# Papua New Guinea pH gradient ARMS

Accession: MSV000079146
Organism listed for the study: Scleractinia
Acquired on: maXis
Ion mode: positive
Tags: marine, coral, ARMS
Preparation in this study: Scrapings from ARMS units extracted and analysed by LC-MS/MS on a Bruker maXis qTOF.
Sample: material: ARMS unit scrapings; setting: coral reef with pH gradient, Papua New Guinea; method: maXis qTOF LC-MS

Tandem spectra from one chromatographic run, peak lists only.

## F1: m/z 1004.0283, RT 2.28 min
|m/z|intensità %|
|:-:|:-:|
|943.986|100|
|944.994|23|
|754.864|13|
|946.004|13|
|939.700|10|
|874.650|9|
|929.522|8|
|912.688|8|
|945.095|7|
|951.739|6|
|948.028|5|

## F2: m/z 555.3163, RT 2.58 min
|m/z|intensità %|
|:-:|:-:|
|228.136|100|
|131.081|36|
|213.090|35|
|229.138|28|
|213.160|18|
|340.147|17|
|343.163|15|
|185.091|12|
|326.138|11|
|441.238|8|
|397.238|8|
|186.096|8|
|183.151|8|
|310.166|7|

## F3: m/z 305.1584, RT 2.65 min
|m/z|intensità %|
|:-:|:-:|
|305.159|100|
|135.029|27|
|99.059|24|
|134.078|19|
|121.030|17|
|157.061|17|
|140.984|17|
|108.095|16|
|112.020|16|
|170.044|15|
|158.980|15|
|262.922|15|
|173.075|15|
|211.955|14|

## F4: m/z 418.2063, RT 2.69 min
|m/z|intensità %|
|:-:|:-:|
|187.145|100|
|240.139|36|
|136.066|27|
|234.144|26|
|231.094|22|
|234.178|17|
|129.124|17|
|182.081|16|
|363.195|15|
|216.143|14|
|263.128|14|
|129.103|14|
|367.200|13|
|104.053|13|

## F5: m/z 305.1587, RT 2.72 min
|m/z|intensità %|
|:-:|:-:|
|305.159|100|
|147.014|31|
|247.974|15|
|127.031|13|
|229.960|12|
|129.099|11|
|266.003|11|
|97.969|9|
|134.058|8|
|250.138|8|
|126.058|8|
|182.097|8|
|161.140|8|
|212.901|7|

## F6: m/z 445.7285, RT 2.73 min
|m/z|intensità %|
|:-:|:-:|
|187.145|100|
|215.137|39|
|129.103|36|
|152.059|30|
|101.070|30|
|258.143|25|
|344.191|25|
|402.157|22|
|250.116|18|
|338.657|18|
|420.211|18|
|113.059|18|
|240.130|17|
|321.067|17|

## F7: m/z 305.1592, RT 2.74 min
|m/z|intensità %|
|:-:|:-:|
|305.157|100|
|147.011|22|
|115.101|10|
|139.046|10|
|183.111|10|
|139.015|10|
|101.006|10|
|151.074|10|
|209.105|10|
|196.888|10|
|129.099|9|
|149.014|9|
|128.998|9|
|148.018|9|

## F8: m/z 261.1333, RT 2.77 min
|m/z|intensità %|
|:-:|:-:|
|261.133|100|
|139.988|28|
|200.014|23|
|140.076|20|
|157.014|20|
|172.059|20|
|110.073|18|
|158.987|18|
|242.049|17|
|174.093|16|
|219.016|16|
|124.064|16|
|191.971|16|
|109.996|15|

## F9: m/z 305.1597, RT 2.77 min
|m/z|intensità %|
|:-:|:-:|
|305.159|100|
|185.053|11|
|125.101|7|
|131.090|5|
|112.053|5|
|185.023|5|
|193.045|5|
|127.032|5|
|156.981|5|
|112.001|5|
|156.060|5|
|242.914|5|
|129.000|5|
|151.054|5|

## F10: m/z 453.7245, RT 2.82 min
|m/z|intensità %|
|:-:|:-:|
|187.146|100|
|129.105|31|
|188.145|28|
|215.140|27|
|259.094|24|
|357.210|22|
|327.012|21|
|363.150|21|
|415.151|20|
|101.076|19|
|388.131|19|
|370.138|17|
|326.686|17|
|391.682|17|

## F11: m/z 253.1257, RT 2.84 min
|m/z|intensità %|
|:-:|:-:|
|192.080|100|
|116.068|38|
|226.148|34|
|234.089|33|
|99.985|32|
|238.084|30|
|164.074|30|
|110.099|29|
|177.041|29|
|147.058|28|
|169.026|25|
|216.080|25|
|227.125|25|
|130.069|21|

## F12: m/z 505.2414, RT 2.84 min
|m/z|intensità %|
|:-:|:-:|
|390.178|100|
|262.079|54|
|280.093|53|
|372.171|43|
|391.176|35|
|345.153|19|
|262.136|18|
|389.177|18|
|476.060|18|
|114.089|17|
|127.063|17|
|255.101|15|
|201.051|15|
|231.131|15|

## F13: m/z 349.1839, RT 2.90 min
|m/z|intensità %|
|:-:|:-:|
|349.185|100|
|130.045|12|
|158.025|12|
|266.984|12|
|170.099|11|
|213.060|10|
|192.084|10|
|195.058|10|
|227.067|10|
|229.111|10|
|252.112|9|
|295.074|9|
|310.118|9|
|165.062|9|

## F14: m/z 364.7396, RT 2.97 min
|m/z|intensità %|
|:-:|:-:|
|363.163|100|
|129.101|27|
|228.175|27|
|127.030|24|
|110.069|20|
|242.046|20|
|299.751|19|
|107.964|17|
|307.861|17|
|277.319|17|
|329.003|17|
|141.050|17|
|116.066|16|
|171.112|16|

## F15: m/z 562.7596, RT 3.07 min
|m/z|intensità %|
|:-:|:-:|
|562.757|100|
|489.730|33|
|129.103|30|
|432.141|26|
|471.917|25|
|259.086|23|
|489.232|22|
|175.081|21|
|216.092|20|
|504.237|20|
|374.131|19|
|524.703|19|
|201.116|19|
|415.171|19|

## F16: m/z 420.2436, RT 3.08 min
|m/z|intensità %|
|:-:|:-:|
|363.706|100|
|315.177|71|
|364.207|70|
|126.056|61|
|183.146|55|
|315.678|55|
|211.138|53|
|292.188|46|
|127.033|43|
|212.134|43|
|202.062|39|
|331.186|39|
|368.047|38|
|368.077|38|

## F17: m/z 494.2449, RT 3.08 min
|m/z|intensità %|
|:-:|:-:|
|157.097|100|
|185.092|40|
|250.115|36|
|451.228|26|
|131.080|24|
|450.724|16|
|230.136|15|
|323.188|14|
|228.133|13|
|464.206|13|
|416.709|13|
|120.082|12|
|325.223|12|
|417.099|12|

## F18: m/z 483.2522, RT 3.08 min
|m/z|intensità %|
|:-:|:-:|
|228.135|100|
|131.081|70|
|157.097|43|
|185.090|42|
|227.102|31|
|411.189|28|
|312.174|24|
|132.084|22|
|325.180|18|
|412.204|18|
|353.180|17|
|341.180|16|
|240.095|15|
|229.132|14|

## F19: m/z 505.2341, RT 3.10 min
|m/z|intensità %|
|:-:|:-:|
|502.724|100|
|250.116|77|
|502.225|73|
|131.080|37|
|228.138|34|
|503.224|32|
|487.711|27|
|437.191|27|
|505.234|24|
|399.122|24|
|455.205|22|
|503.720|22|
|488.211|21|
|388.658|20|

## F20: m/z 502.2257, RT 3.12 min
|m/z|intensità %|
|:-:|:-:|
|502.226|100|
|228.131|39|
|487.713|26|
|303.110|21|
|259.099|18|
|353.182|18|
|169.142|18|
|250.115|18|
|260.170|18|
|416.377|18|
|437.237|18|
|449.549|18|
|445.368|17|
|476.251|17|

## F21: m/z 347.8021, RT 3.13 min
|m/z|intensità %|
|:-:|:-:|
|231.088|100|
|235.154|100|
|228.106|96|
|273.985|90|
|197.948|88|
|119.962|84|
|303.107|84|
|137.063|82|
|346.216|81|
|135.006|79|
|175.989|79|
|277.084|79|
|326.172|79|
|183.149|78|

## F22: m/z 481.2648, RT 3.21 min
|m/z|intensità %|
|:-:|:-:|
|481.264|100|
|185.093|11|
|157.095|9|
|229.119|8|
|199.105|6|
|340.180|6|
|227.102|6|
|132.066|5|
|144.031|4|
|269.130|4|
|270.037|4|
|216.136|4|
|206.924|4|
|324.156|4|

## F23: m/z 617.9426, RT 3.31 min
|m/z|intensità %|
|:-:|:-:|
|155.064|100|
|199.053|41|
|214.137|23|
|462.270|18|
|379.993|16|
|361.168|15|
|419.354|15|
|200.149|15|
|227.091|15|
|129.099|14|
|258.118|14|
|332.154|14|
|590.064|14|
|488.515|13|

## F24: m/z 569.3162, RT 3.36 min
|m/z|intensità %|
|:-:|:-:|
|569.319|100|
|417.140|23|
|155.060|22|
|436.176|21|
|114.057|20|
|420.888|20|
|143.116|19|
|350.865|19|
|475.179|18|
|456.215|17|
|256.138|17|
|185.142|16|
|299.087|16|
|202.068|15|

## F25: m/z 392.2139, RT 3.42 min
|m/z|intensità %|
|:-:|:-:|
|188.070|100|
|254.163|50|
|183.147|21|
|255.164|20|
|162.113|18|
|159.092|17|
|285.089|15|
|274.130|15|
|170.078|14|
|320.130|14|
|338.653|14|
|136.937|13|
|202.063|13|
|293.166|13|

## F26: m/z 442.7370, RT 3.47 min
|m/z|intensità %|
|:-:|:-:|
|320.127|100|
|241.130|90|
|205.097|82|
|188.073|71|
|258.158|49|
|355.213|33|
|159.092|31|
|274.119|30|
|189.078|28|
|302.108|27|
|242.136|22|
|223.116|22|
|260.103|22|
|431.220|21|

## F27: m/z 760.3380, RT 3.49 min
|m/z|intensità %|
|:-:|:-:|
|487.163|100|
|558.216|89|
|388.101|74|
|231.054|40|
|488.163|26|
|441.152|23|
|521.186|22|
|335.227|21|
|615.610|21|
|360.107|20|
|489.154|20|
|556.344|20|
|274.196|20|
|256.154|19|

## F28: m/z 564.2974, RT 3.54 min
|m/z|intensità %|
|:-:|:-:|
|302.151|100|
|241.128|30|
|413.724|24|
|403.201|17|
|303.157|16|
|405.252|15|
|498.019|14|
|555.300|13|
|159.093|12|
|417.730|12|
|404.718|12|
|383.708|12|
|406.058|12|
|219.113|11|

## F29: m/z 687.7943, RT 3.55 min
|m/z|intensità %|
|:-:|:-:|
|244.127|100|
|596.271|90|
|226.115|86|
|130.105|79|
|483.777|77|
|583.850|76|
|680.067|70|
|296.196|69|
|261.160|67|
|490.237|67|
|129.102|65|
|526.821|65|
|553.751|65|
|569.262|65|

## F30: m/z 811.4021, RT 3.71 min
|m/z|intensità %|
|:-:|:-:|
|696.331|100|
|583.249|38|
|584.263|27|
|697.335|18|
|697.351|16|
|107.971|15|
|555.293|13|
|538.026|13|
|469.198|13|
|670.346|12|
|475.257|12|
|555.241|12|
|372.161|12|
|684.408|11|
